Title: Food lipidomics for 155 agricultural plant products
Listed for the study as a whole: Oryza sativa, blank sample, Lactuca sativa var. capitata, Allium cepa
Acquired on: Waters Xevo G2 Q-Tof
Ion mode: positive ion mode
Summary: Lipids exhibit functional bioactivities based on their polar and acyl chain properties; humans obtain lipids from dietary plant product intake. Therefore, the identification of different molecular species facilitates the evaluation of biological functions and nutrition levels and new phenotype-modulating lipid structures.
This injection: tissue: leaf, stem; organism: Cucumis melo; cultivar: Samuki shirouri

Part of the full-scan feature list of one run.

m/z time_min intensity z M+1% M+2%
790.632 5.53 4.9e2 - - -
480.450 5.53 4.9e2 - - -
149.025 5.53 4.8e2 - - -
680.614 5.56 5.2e2 - - -
613.483 5.56 4.1e2 - - -
937.534 5.61 1.3e3 - - -
909.537 5.61 7.6e2 - - -
867.672 5.61 7.1e2 - - -
810.685 5.61 6.7e2 - - -
891.521 5.61 6.1e2 - - -
908.553 5.61 4.8e2 - - -
603.540 5.64 1.4e3 - - -
604.535 5.64 7.6e2 - - -
873.672 5.64 5.0e2 - - -
169.134 5.66 1.3e3 - - -
670.630 5.66 1.1e3 - - -
405.261 5.66 1.0e3 - - -
779.541 5.66 8.4e2 - - -
819.659 5.66 6.6e2 - - -
392.284 5.66 5.9e2 - - -
999.741 5.66 5.0e2 - - -
848.566 5.66 4.6e2 - - -
875.626 5.66 4.5e2 - - -
916.520 5.69 9.2e2 - - -
991.608 5.69 4.3e2 - - -
906.730 5.71 8.5e2 - - -
690.490 5.71 7.4e2 - - -
714.499 5.71 7.4e2 - - -
741.700 5.72 1.4e3 - - -
704.617 5.72 1.2e3 - - -
688.502 5.72 9.9e2 - - -
907.717 5.72 7.4e2 - - -
995.773 5.72 6.3e2 - - -
1192.851 5.72 6.1e2 1 86 -
805.681 5.72 4.3e2 - - -
716.510 5.72 3.8e2 - - -
111.089 5.72 3.6e2 - - -
868.696 5.75 1.1e3 - - -
817.709 5.75 9.7e2 - - -
812.629 5.75 7.8e2 - - -
761.590 5.75 5.9e2 - - -
804.661 5.75 5.6e2 - - -
689.489 5.75 5.4e2 - - -
870.703 5.75 3.7e2 - - -
199.169 5.75 3.7e2 - - -
1047.810 5.75 3.7e2 - - -
884.643 5.75 3.4e2 - - -
977.741 5.77 1.5e3 - - -
848.602 5.77 1.2e3 - - -
932.787 5.77 5.8e2 - - -
845.685 5.77 5.0e2 - - -
849.617 5.77 4.8e2 - - -
747.675 5.77 4.8e2 - - -
129.102 5.77 3.3e2 - - -
391.282 5.79 1.7e3 - - -
1047.783 5.79 1.4e3 - - -
551.428 5.79 1.2e3 - - -
1070.774 5.79 9.5e2 - - -
782.545 5.79 6.3e2 - - -
706.634 5.79 3.7e2 - - -
1000.775 5.81 1.3e3 - - -
151.123 5.81 7.0e2 - - -
1001.765 5.81 6.8e2 - - -
128.106 5.81 6.1e2 - - -
784.658 5.81 5.4e2 - - -
139.123 5.81 5.3e2 - - -
792.553 5.81 5.1e2 - - -
425.296 5.81 5.0e2 - - -
787.599 5.83 7.8e2 - - -
991.623 5.83 6.1e2 - - -
848.585 5.83 6.0e2 - - -
689.506 5.83 4.5e2 - - -
909.515 5.83 4.4e2 - - -
142.124 5.83 4.0e2 - - -
896.683 5.85 5.8e2 - - -
402.293 5.87 8.9e2 - - -
710.472 5.87 6.9e2 - - -
1055.793 5.87 5.3e2 - - -
908.530 5.87 5.3e2 - - -
579.532 5.89 1.6e3 - - -
569.426 5.89 1.0e3 - - -
449.338 5.89 4.9e2 - - -
551.423 5.91 1.6e3 - - -
901.541 5.91 1.2e3 - - -
577.515 5.91 1.0e3 - - -
149.930 5.91 9.1e2 - - -
692.655 5.91 5.9e2 - - -
536.437 5.91 5.1e2 - - -
935.597 5.91 4.6e2 - - -
954.749 5.91 4.5e2 - - -
786.591 5.94 9.6e2 - - -
861.057 5.94 3.7e2 - - -
871.666 5.94 3.3e2 - - -
551.431 5.97 1.2e3 - - -
149.931 5.97 1.2e3 - - -
425.290 5.97 1.1e3 - - -
757.558 5.97 9.3e2 - - -
171.151 5.97 5.3e2 - - -
155.118 5.97 4.2e2 - - -
908.712 6.00 8.9e2 - - -
803.590 6.00 6.0e2 - - -
979.749 6.04 1.3e3 1 55 -
170.133 6.04 8.0e2 - - -
611.479 6.04 8.0e2 - - -
851.625 6.04 6.9e2 - - -
899.730 6.04 6.8e2 - - -
114.095 6.04 4.2e2 - - -
761.576 6.04 3.4e2 - - -
764.631 6.08 1.4e3 - - -
882.731 6.08 1.0e3 - - -
796.652 6.08 9.7e2 - - -
1072.789 6.08 9.1e2 - - -
524.498 6.08 8.4e2 - - -
811.685 6.08 7.5e2 - - -
759.580 6.08 7.2e2 - - -
710.490 6.08 4.5e2 - - -
155.114 6.08 3.6e2 - - -
363.269 6.11 1.7e3 1 19 -
976.751 6.11 1.5e3 - - -
424.790 6.11 1.3e3 - - -
873.380 6.11 8.7e2 - - -
573.480 6.11 4.2e2 - - -
151.077 6.11 3.4e2 - - -
906.720 6.14 4.5e2 - - -
869.707 6.17 1.3e3 - - -
713.490 6.17 6.2e2 - - -
750.621 6.17 4.9e2 - - -
874.768 6.17 3.3e2 - - -
572.561 6.20 1.4e3 - - -
943.736 6.20 8.4e2 - - -
671.466 6.20 6.7e2 - - -
716.533 6.20 5.3e2 - - -
715.506 6.20 5.2e2 - - -
910.733 6.20 4.3e2 - - -
909.527 6.20 3.3e2 - - -
870.604 6.23 1.1e3 - - -
571.447 6.23 8.9e2 - - -
797.658 6.23 8.9e2 - - -
882.692 6.23 5.7e2 - - -
900.649 6.23 4.5e2 - - -
818.655 6.23 4.2e2 - - -
525.523 6.23 3.3e2 - - -
978.782 6.26 1.6e3 - - -
767.637 6.26 1.2e3 - - -
1075.800 6.26 8.2e2 - - -
979.767 6.26 7.3e2 - - -
149.020 6.26 6.9e2 - - -
883.691 6.26 5.8e2 - - -
861.733 6.26 4.4e2 - - -
758.572 6.29 1.1e3 - - -
766.622 6.29 1.1e3 - - -
780.564 6.29 9.6e2 - - -
643.596 6.32 9.5e2 - - -
593.274 6.32 7.4e2 - - -
691.506 6.32 6.1e2 - - -
171.151 6.32 4.3e2 - - -
871.799 6.32 4.2e2 - - -
872.728 6.34 1.5e3 1 27 -
895.538 6.34 1.1e3 - - -
147.934 6.34 7.8e2 - - -
1032.833 6.34 5.6e2 - - -
538.535 6.34 5.0e2 - - -
183.149 6.34 5.0e2 - - -
166.136 6.34 4.1e2 - - -
830.676 6.36 1.5e3 - - -
1443.931 6.36 1.3e3 1 73 -
170.129 6.36 1.0e3 - - -
831.653 6.36 7.8e2 - - -
864.666 6.36 6.8e2 - - -
882.718 6.36 6.0e2 - - -
338.335 6.36 4.9e2 - - -
690.507 6.37 1.1e3 - - -
165.130 6.37 7.1e2 - - -
786.606 6.37 6.0e2 - - -
1466.914 6.37 4.8e2 - - -
914.825 6.37 4.3e2 - - -
780.549 6.39 1.7e3 1 25 -
683.665 6.39 1.3e3 - - -
748.615 6.39 1.3e3 1 67 -
739.481 6.39 1.1e3 1 58 -
885.731 6.39 7.2e2 - - -
841.681 6.39 5.9e2 - - -
195.123 6.39 5.3e2 - - -
783.572 6.39 4.8e2 - - -
785.593 6.39 4.8e2 - - -
554.372 6.39 4.7e2 - - -
608.572 6.39 4.4e2 - - -
785.618 6.40 5.0e2 - - -
522.492 6.40 4.9e2 - - -
907.512 6.40 3.9e2 - - -
872.711 6.42 1.3e3 - - -
883.733 6.42 7.9e2 - - -
427.374 6.42 7.6e2 - - -
689.485 6.42 6.6e2 - - -
1463.953 6.42 5.3e2 - - -
1465.879 6.42 5.0e2 - - -
908.526 6.42 4.1e2 - - -
156.138 6.42 3.4e2 - - -
521.495 6.43 1.3e3 - - -
700.602 6.43 9.3e2 - - -
